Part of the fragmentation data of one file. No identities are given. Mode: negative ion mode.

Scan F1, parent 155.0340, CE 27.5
67.018: 0.072
95.013: 1.000
96.016: 0.040
155.034: 0.349

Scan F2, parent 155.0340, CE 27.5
67.018: 0.067
68.997: 0.020
95.013: 1.000
96.016: 0.035
155.034: 0.308

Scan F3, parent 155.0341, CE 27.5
67.018: 0.059
93.033: 0.059
95.013: 1.000
96.016: 0.035
111.044: 0.022
155.034: 0.420

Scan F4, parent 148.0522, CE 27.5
64.018: 0.022
65.013: 0.079
65.997: 0.039
67.029: 0.017
82.029: 0.013
89.023: 0.026
91.029: 0.016
91.054: 0.034
93.033: 0.065
95.049: 0.024
105.033: 0.050
105.045: 0.027
106.029: 0.017
106.040: 0.107
119.049: 0.042
121.028: 0.418
148.052: 1.000

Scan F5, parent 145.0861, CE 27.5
65.013: 0.049
65.997: 0.029
77.013: 0.029
97.065: 0.029
99.080: 1.000
100.084: 0.049
118.029: 0.025
118.040: 0.096
119.024: 0.047
145.086: 0.363

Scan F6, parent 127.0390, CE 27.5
67.018: 1.000
68.021: 0.031
112.016: 0.022
127.039: 0.125

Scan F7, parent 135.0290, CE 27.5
59.012: 0.082
71.012: 0.056
72.992: 0.174
75.007: 1.000
76.011: 0.027
85.028: 0.026
87.008: 0.030
89.023: 0.076
93.034: 0.029
107.049: 0.043
108.021: 0.046
135.029: 0.190

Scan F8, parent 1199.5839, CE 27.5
85.028: 0.195
93.033: 0.099
191.055: 1.000
227.035: 0.142
228.042: 0.058
255.233: 0.078
283.134: 0.169
309.149: 0.163
311.129: 0.054
327.160: 0.080
353.139: 0.209
963.505: 0.056
965.512: 0.050
989.514: 0.052
1007.522: 0.948
1008.526: 0.206
1181.574: 0.176
1199.585: 0.311

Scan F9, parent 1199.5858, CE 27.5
85.028: 0.211
93.033: 0.099
191.055: 0.995
199.039: 0.063
227.034: 0.182
228.042: 0.071
283.134: 0.169
309.149: 0.153
311.129: 0.059
327.160: 0.093
353.139: 0.182
371.150: 0.085
963.499: 0.087
1007.522: 1.000
1008.525: 0.196
1025.530: 0.070
1181.574: 0.142
1199.586: 0.325

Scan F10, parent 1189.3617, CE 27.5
89.023: 0.040
101.023: 0.052
113.023: 0.024
119.034: 0.025
179.055: 0.037
191.055: 0.055
239.034: 0.025
240.042: 0.037
268.038: 0.899
269.045: 0.348
270.048: 0.023
431.098: 1.000
432.102: 0.078
493.171: 0.036
525.162: 0.068
581.224: 0.025
595.204: 0.035
607.166: 0.025

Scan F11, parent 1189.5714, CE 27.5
96.968: 0.025
152.995: 0.454
171.006: 0.121
227.032: 0.028
245.043: 0.577
253.217: 0.263
284.033: 0.076
285.040: 0.144
481.257: 1.000
482.260: 0.074
707.307: 0.109

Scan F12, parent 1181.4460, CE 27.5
87.007: 0.101
93.033: 0.737
111.044: 0.083
133.028: 0.023
134.036: 0.054
135.044: 0.058
155.034: 0.021
173.045: 0.276
191.055: 0.088
231.102: 0.031
275.092: 0.048
449.145: 1.000
450.149: 0.085

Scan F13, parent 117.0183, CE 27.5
73.028: 1.000
74.032: 0.030
99.008: 0.081
117.018: 0.116

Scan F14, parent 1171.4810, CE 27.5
85.028: 0.080
87.007: 0.054
93.033: 0.255
109.028: 0.044
133.029: 0.252
134.037: 0.042
135.044: 0.442
151.039: 0.035
161.024: 0.055
173.045: 0.065
177.018: 0.047
179.034: 0.089
191.055: 0.511
215.055: 0.044
351.072: 0.054
979.418: 0.178
980.423: 0.036
1171.480: 1.000

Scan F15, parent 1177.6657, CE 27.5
96.968: 0.023
152.995: 0.405
171.005: 0.109
227.032: 0.024
245.043: 0.571
253.217: 0.271
481.257: 1.000
482.261: 0.084

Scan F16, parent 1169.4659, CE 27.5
85.028: 0.081
87.008: 0.054
93.033: 0.260
109.028: 0.040
133.029: 0.241
134.037: 0.046
135.044: 0.469
150.032: 0.034
151.039: 0.037
161.023: 0.048
173.045: 0.066
177.019: 0.054
179.034: 0.106
191.055: 0.546
215.055: 0.042
351.072: 0.066
977.402: 0.180
1169.465: 1.000

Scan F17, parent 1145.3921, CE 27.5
89.023: 0.306
95.049: 0.254
101.023: 0.327
111.008: 0.172
113.023: 0.155
119.034: 0.156
121.028: 1.000
123.044: 0.190
127.039: 0.082
139.003: 0.155
161.045: 0.082
165.055: 0.144
179.056: 0.447
179.070: 0.091
181.050: 0.069
223.061: 0.374
371.098: 0.467
403.124: 0.462

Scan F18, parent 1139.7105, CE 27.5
89.023: 0.109
97.028: 0.099
101.023: 0.120
109.065: 0.209
113.023: 0.075
163.112: 0.123
207.102: 0.769
225.113: 0.308
235.081: 0.054
255.233: 0.547
379.124: 0.091
397.135: 0.503
415.146: 0.130
605.246: 0.082
623.254: 0.057
653.377: 0.065
861.485: 1.000
862.487: 0.169

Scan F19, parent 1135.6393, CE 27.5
78.958: 0.350
96.968: 0.028
152.995: 0.465
171.006: 0.130
227.032: 0.026
245.043: 0.597
253.217: 0.251
481.257: 1.000
482.260: 0.080

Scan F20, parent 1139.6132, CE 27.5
255.030: 0.463
256.033: 0.030
269.045: 0.025
283.025: 0.334
284.032: 0.083
285.040: 0.021
297.040: 0.077
298.048: 0.120
299.055: 0.074
313.035: 0.032
446.085: 0.224
447.088: 0.022
461.109: 1.000
462.112: 0.088

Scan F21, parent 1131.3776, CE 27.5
89.023: 0.093
95.013: 0.141
101.023: 0.342
121.028: 0.055
123.044: 0.125
127.039: 0.056
147.044: 0.098
155.034: 0.299
175.039: 0.116
181.050: 0.071
191.056: 0.072
203.034: 0.198
227.071: 0.054
479.163: 0.122
511.146: 1.000
512.149: 0.072
743.239: 0.204
1131.376: 0.165

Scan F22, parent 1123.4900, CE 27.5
78.958: 0.471
96.968: 0.044
152.995: 0.547
171.006: 0.150
227.032: 0.032
245.043: 0.712
253.217: 0.340
481.257: 1.000
482.260: 0.078
1123.489: 0.238

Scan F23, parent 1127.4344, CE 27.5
85.028: 0.088
93.033: 0.139
124.016: 0.056
134.036: 0.063
135.044: 0.854
151.039: 0.098
173.045: 0.069
179.034: 0.188
191.055: 1.000
308.090: 0.052
327.160: 0.074
352.080: 0.157
353.139: 0.069
371.150: 0.697
372.152: 0.052
545.203: 0.054
563.213: 0.644
564.216: 0.066

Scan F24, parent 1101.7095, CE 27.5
78.958: 0.065
152.995: 0.021
242.080: 0.020
281.248: 1.000
282.252: 0.068
506.325: 0.742
507.328: 0.069
580.362: 0.038

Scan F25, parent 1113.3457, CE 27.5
85.028: 0.055
87.008: 0.029
93.033: 0.124
135.044: 0.098
161.024: 0.038
173.045: 0.037
179.034: 0.084
191.055: 1.000
192.059: 0.036
353.088: 0.100
681.240: 0.551
682.242: 0.083

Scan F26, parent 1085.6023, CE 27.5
78.958: 0.586
96.968: 0.068
150.979: 0.021
152.995: 1.000
171.006: 0.039
431.220: 0.399
432.224: 0.028

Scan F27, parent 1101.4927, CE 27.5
78.985: 0.033
79.956: 0.127
80.964: 0.356
85.028: 0.027
94.980: 0.080
122.975: 0.019
125.023: 0.019
134.975: 0.040
148.990: 0.039
152.985: 0.042
164.985: 0.115
191.055: 0.074
206.996: 0.025
225.007: 0.220
255.233: 0.031
283.133: 0.024
909.432: 0.058
1101.494: 1.000

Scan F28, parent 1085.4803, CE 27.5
85.028: 0.039
95.013: 0.037
97.065: 0.027
101.023: 0.137
123.044: 0.070
155.034: 0.129
171.102: 0.087
183.138: 0.036
191.055: 0.033
211.133: 0.201
221.118: 0.035
225.076: 0.029
229.144: 0.132
291.196: 0.030
327.217: 1.000
328.221: 0.057
471.151: 0.064
595.201: 0.030

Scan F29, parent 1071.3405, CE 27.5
85.028: 0.084
89.023: 0.338
93.033: 0.084
97.028: 0.363
101.023: 0.197
113.023: 0.150
119.034: 0.112
123.044: 0.131
149.060: 0.142
179.055: 0.152
193.050: 0.251
341.109: 1.000
355.103: 0.085
373.114: 0.341
465.124: 0.160
535.167: 0.444
697.219: 0.781
698.220: 0.083

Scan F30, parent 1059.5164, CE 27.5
85.028: 0.057
87.007: 0.083
93.033: 0.557
111.044: 0.057
133.028: 0.175
134.036: 0.053
135.044: 0.455
151.039: 0.040
161.024: 0.031
173.045: 0.119
177.019: 0.047
178.026: 0.033
179.034: 0.105
191.055: 0.429
215.056: 0.033
351.072: 0.075
867.453: 0.150
1059.516: 1.000

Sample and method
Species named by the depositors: Lonicera japonica
Acquired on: Q Exactive
Title: Reference metabolome of Lonicera japonica, several tissues, redundant spectra removed
